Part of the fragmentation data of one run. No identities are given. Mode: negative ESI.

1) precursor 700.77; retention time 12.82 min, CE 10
|m/z|интенсивность|
|:-:|:-:|
|700.44|320|
|660.88|20|
|560.94|24|
|464.22|39|
|462.21|222|
|446.22|20|
|444.29|33|
|436.19|720|
|418.23|204|
|403.24|20|
|401.01|20|
|386.90|65|
|375.14|98|
|281.89|53|
|281.24|1000|
|255.23|198|

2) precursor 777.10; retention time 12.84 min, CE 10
|m/z|интенсивность|
|:-:|:-:|
|777.41|667|
|756.86|367|
|676.96|567|
|612.84|833|
|528.98|467|
|505.01|633|
|501.00|800|
|476.90|267|
|468.99|267|
|467.21|267|
|463.24|400|
|438.91|300|
|437.02|533|
|358.24|333|
|332.92|267|
|332.32|633|
|331.25|1000|
|314.33|400|

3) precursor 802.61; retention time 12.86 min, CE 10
|m/z|интенсивность|
|:-:|:-:|
|802.66|155|
|802.35|201|
|744.39|155|
|742.85|123|
|742.41|1000|
|618.85|110|
|563.51|333|
|528.08|110|
|486.92|201|
|480.22|315|
|478.18|384|
|462.22|306|
|438.97|114|
|357.20|448|
|313.27|279|
|311.30|228|
|281.20|201|
|279.26|205|

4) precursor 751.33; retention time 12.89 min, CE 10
|m/z|интенсивность|
|:-:|:-:|
|751.41|279|
|751.08|169|
|650.92|131|
|479.01|98|
|465.27|1000|
|464.27|721|
|447.23|372|
|446.21|148|
|437.21|399|
|436.20|333|
|419.24|279|
|418.19|175|
|332.26|765|
|331.23|672|
|306.42|93|
|305.25|98|
|304.22|563|
|303.24|683|

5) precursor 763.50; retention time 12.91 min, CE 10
|m/z|интенсивность|
|:-:|:-:|
|763.47|20|
|717.47|1000|
|716.45|26|
|407.23|96|
|406.24|104|
|405.25|85|
|389.26|60|
|281.21|20|

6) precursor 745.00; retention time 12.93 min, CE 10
|m/z|интенсивность|
|:-:|:-:|
|744.91|226|
|704.87|80|
|684.95|80|
|658.94|74|
|584.90|71|
|580.86|83|
|514.90|71|
|500.98|104|
|494.95|74|
|481.27|65|
|480.30|152|
|478.99|65|
|362.90|125|
|339.05|98|
|284.36|122|
|283.25|286|
|282.27|310|
|281.25|1000|

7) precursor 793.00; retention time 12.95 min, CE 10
|m/z|интенсивность|
|:-:|:-:|
|792.84|850|
|753.50|350|
|752.90|667|
|746.63|533|
|732.86|317|
|712.89|450|
|692.89|250|
|606.87|300|
|588.88|650|
|568.94|500|
|552.84|317|
|542.91|300|
|509.05|350|
|440.80|250|
|408.99|367|
|331.30|367|
|329.00|1000|
|309.10|300|

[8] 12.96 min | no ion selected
|m/z|интенсивность|
|:-:|:-:|
|776.87|80|
|770.08|108|
|743.25|28|
|717.05|863|
|701.09|1000|
|690.81|116|
|674.86|131|
|661.33|23|
|399.14|63|
|388.31|24|
|359.04|65|
|322.83|39|

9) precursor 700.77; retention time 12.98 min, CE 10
|m/z|интенсивность|
|:-:|:-:|
|700.42|322|
|496.97|36|
|462.27|153|
|444.40|49|
|444.20|88|
|436.20|815|
|418.86|21|
|418.19|171|
|375.18|44|
|281.69|21|
|281.26|1000|
|255.19|242|
|196.12|26|

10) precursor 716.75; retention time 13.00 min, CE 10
|m/z|интенсивность|
|:-:|:-:|
|716.39|299|
|617.00|29|
|596.86|61|
|576.85|43|
|530.91|65|
|521.03|36|
|478.29|147|
|472.83|36|
|460.24|54|
|452.19|212|
|442.87|36|
|434.17|50|
|402.92|50|
|394.92|36|
|283.38|76|
|281.24|1000|
|255.22|752|
|253.29|191|

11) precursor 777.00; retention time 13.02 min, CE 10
|m/z|интенсивность|
|:-:|:-:|
|776.89|500|
|756.80|900|
|736.91|233|
|717.55|300|
|516.92|200|
|492.93|200|
|480.86|533|
|463.38|533|
|430.89|200|
|424.67|267|
|388.92|200|
|375.06|1000|
|362.98|200|
|333.04|467|
|332.57|333|
|331.23|600|
|303.16|500|
|253.18|933|

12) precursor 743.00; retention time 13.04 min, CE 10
|m/z|интенсивность|
|:-:|:-:|
|722.86|59|
|683.05|103|
|642.90|93|
|622.81|48|
|618.97|52|
|562.89|45|
|554.93|45|
|479.19|152|
|478.92|110|
|478.22|145|
|475.00|59|
|450.91|55|
|448.93|52|
|390.94|55|
|349.01|52|
|282.65|62|
|282.18|290|
|281.25|1000|

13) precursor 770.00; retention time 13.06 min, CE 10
|m/z|интенсивность|
|:-:|:-:|
|770.39|70|
|769.88|156|
|702.40|78|
|669.85|49|
|583.88|98|
|551.99|41|
|464.24|209|
|437.18|61|
|434.00|111|
|421.95|41|
|337.32|78|
|309.28|1000|
|307.27|389|
|306.35|94|
|305.15|78|
|282.21|53|
|281.24|188|
|255.33|90|

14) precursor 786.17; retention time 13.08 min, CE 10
|m/z|интенсивность|
|:-:|:-:|
|786.36|1000|
|785.89|564|
|765.94|309|
|726.40|330|
|718.42|766|
|645.95|383|
|620.00|351|
|557.99|564|
|480.20|298|
|473.91|298|
|464.24|862|
|462.20|287|
|446.28|436|
|444.32|372|
|338.33|479|
|337.23|809|
|281.18|298|
|255.25|415|

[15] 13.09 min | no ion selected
|m/z|интенсивность|
|:-:|:-:|
|824.91|20|
|804.78|422|
|791.06|22|
|778.31|401|
|766.98|51|
|750.73|80|
|744.41|172|
|717.00|1000|
|701.84|976|
|690.77|134|
|674.99|137|
|419.32|36|
|358.80|20|

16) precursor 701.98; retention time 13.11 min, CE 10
|m/z|интенсивность|
|:-:|:-:|
|702.00|129|
|466.27|101|
|464.80|202|
|464.23|1000|
|446.27|141|
|445.25|101|
|438.20|208|
|437.20|787|
|436.19|494|
|427.03|152|
|419.15|146|
|418.19|163|
|403.17|129|
|324.46|90|
|283.25|185|
|282.25|629|
|281.24|781|
|255.25|725|

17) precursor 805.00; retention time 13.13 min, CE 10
|m/z|интенсивность|
|:-:|:-:|
|804.92|96|
|746.25|55|
|745.44|1000|
|744.41|856|
|646.84|137|
|507.20|247|
|506.25|452|
|488.17|48|
|483.02|55|
|480.24|493|
|396.90|123|
|359.32|68|
|299.15|103|
|282.18|48|
|281.66|75|
|281.29|842|
|256.23|123|
|255.21|808|

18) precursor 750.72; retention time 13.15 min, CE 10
|m/z|интенсивность|
|:-:|:-:|
|750.40|147|
|690.46|547|
|524.91|82|
|480.24|159|
|464.22|512|
|452.20|177|
|446.15|112|
|436.22|353|
|418.18|82|
|338.97|71|
|331.26|1000|
|303.44|82|
|303.23|500|
|259.25|106|
|255.40|106|
|255.20|100|
|227.23|288|
|205.19|100|

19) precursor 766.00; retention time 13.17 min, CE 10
|m/z|интенсивность|
|:-:|:-:|
|766.33|34|
|765.93|28|
|747.85|51|
|745.84|51|
|726.02|73|
|716.40|112|
|661.96|25|
|559.96|28|
|537.97|28|
|480.24|174|
|476.90|25|
|473.94|53|
|421.88|37|
|331.20|25|
|307.97|34|
|303.23|1000|
|283.26|202|
|259.24|53|

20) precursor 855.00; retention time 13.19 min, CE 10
|m/z|интенсивность|
|:-:|:-:|
|834.85|74|
|795.43|192|
|795.01|114|
|794.33|79|
|590.87|70|
|509.25|87|
|508.28|83|
|504.97|87|
|445.02|61|
|332.23|162|
|331.47|74|
|331.21|306|
|305.35|306|
|305.00|74|
|304.24|197|
|303.21|1000|
|301.30|70|
|283.30|109|

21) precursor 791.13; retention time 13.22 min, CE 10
|m/z|интенсивность|
|:-:|:-:|
|790.85|1000|
|731.43|419|
|730.85|477|
|723.08|302|
|710.88|279|
|670.89|302|
|650.82|291|
|562.80|314|
|540.86|616|
|532.87|349|
|502.96|256|
|490.95|279|
|484.97|314|
|481.02|291|
|416.88|279|
|325.99|465|
|317.06|326|
|283.29|291|

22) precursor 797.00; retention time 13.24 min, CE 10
|m/z|интенсивность|
|:-:|:-:|
|796.88|1000|
|736.89|533|
|696.84|567|
|652.86|767|
|632.90|511|
|592.94|611|
|572.92|889|
|566.91|622|
|564.93|822|
|552.91|833|
|532.98|944|
|526.95|489|
|512.92|567|
|473.07|889|
|350.95|533|
|349.06|489|
|333.25|745|
|331.20|533|

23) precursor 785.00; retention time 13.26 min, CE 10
|m/z|интенсивность|
|:-:|:-:|
|744.95|329|
|724.88|286|
|704.88|320|
|660.96|286|
|644.93|368|
|580.91|234|
|578.98|199|
|560.93|290|
|552.96|242|
|540.93|268|
|534.96|212|
|520.95|229|
|492.94|273|
|460.93|199|
|407.01|316|
|352.99|229|
|338.30|333|
|337.29|1000|

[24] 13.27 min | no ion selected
|m/z|интенсивность|
|:-:|:-:|
|827.92|28|
|804.97|794|
|778.87|1000|
|765.30|28|
|750.95|30|
|744.83|153|
|718.31|401|
|701.51|128|
|690.88|33|
|378.27|21|

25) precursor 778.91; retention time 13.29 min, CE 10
|m/z|интенсивность|
|:-:|:-:|
|778.76|82|
|719.38|42|
|718.41|673|
|480.24|466|
|462.22|57|
|332.33|25|
|331.22|115|
|255.25|1000|

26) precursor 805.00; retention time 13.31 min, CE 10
|m/z|интенсивность|
|:-:|:-:|
|804.76|46|
|764.85|21|
|745.40|1000|
|744.40|701|
|507.25|196|
|506.29|299|
|481.20|211|
|480.58|31|
|480.26|196|
|462.20|62|
|456.81|41|
|378.91|52|
|282.23|129|
|281.25|670|
|256.30|93|
|255.23|691|

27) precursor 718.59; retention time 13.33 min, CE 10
|m/z|интенсивность|
|:-:|:-:|
|718.42|194|
|638.90|30|
|480.37|37|
|462.18|37|
|336.96|22|
|255.27|1000|

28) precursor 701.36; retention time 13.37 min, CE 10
|m/z|интенсивность|
|:-:|:-:|
|701.44|277|
|680.92|266|
|660.84|309|
|560.91|255|
|496.97|160|
|472.94|170|
|463.24|170|
|456.85|192|
|444.15|255|
|437.18|500|
|436.19|638|
|419.15|287|
|415.20|192|
|388.97|149|
|374.94|170|
|282.26|489|
|281.28|1000|
|256.27|213|

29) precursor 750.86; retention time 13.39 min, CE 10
|m/z|интенсивность|
|:-:|:-:|
|710.95|146|
|690.86|121|
|690.38|463|
|610.91|124|
|566.89|106|
|526.85|112|
|486.98|112|
|464.23|683|
|452.21|165|
|448.90|124|
|446.21|112|
|436.20|329|
|403.15|158|
|375.12|109|
|331.26|1000|
|303.22|649|
|255.23|199|
|227.17|168|

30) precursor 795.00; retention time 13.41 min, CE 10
|m/z|интенсивность|
|:-:|:-:|
|794.96|904|
|745.41|298|
|694.85|356|
|630.90|279|
|570.96|798|
|550.93|260|
|544.80|289|
|530.88|433|
|529.20|346|
|480.20|250|
|470.92|336|
|445.00|394|
|436.87|308|
|332.22|269|
|331.26|1000|
|303.25|394|
|281.22|298|
|255.21|279|

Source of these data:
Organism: Mus musculus
Instrument: ABI Sciex 5500 QTrap
Material: embryonic eye lens
Genotype: Gpx4 knockout
Method: precursor scan 255, negative mode, C18
Time: embryonic day 18.5
Sample: sample source: Eye lens tissue
Data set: Deficiency in glutathione peroxidase 4 (GPX4) results in abnormal lens development and newborn cataract
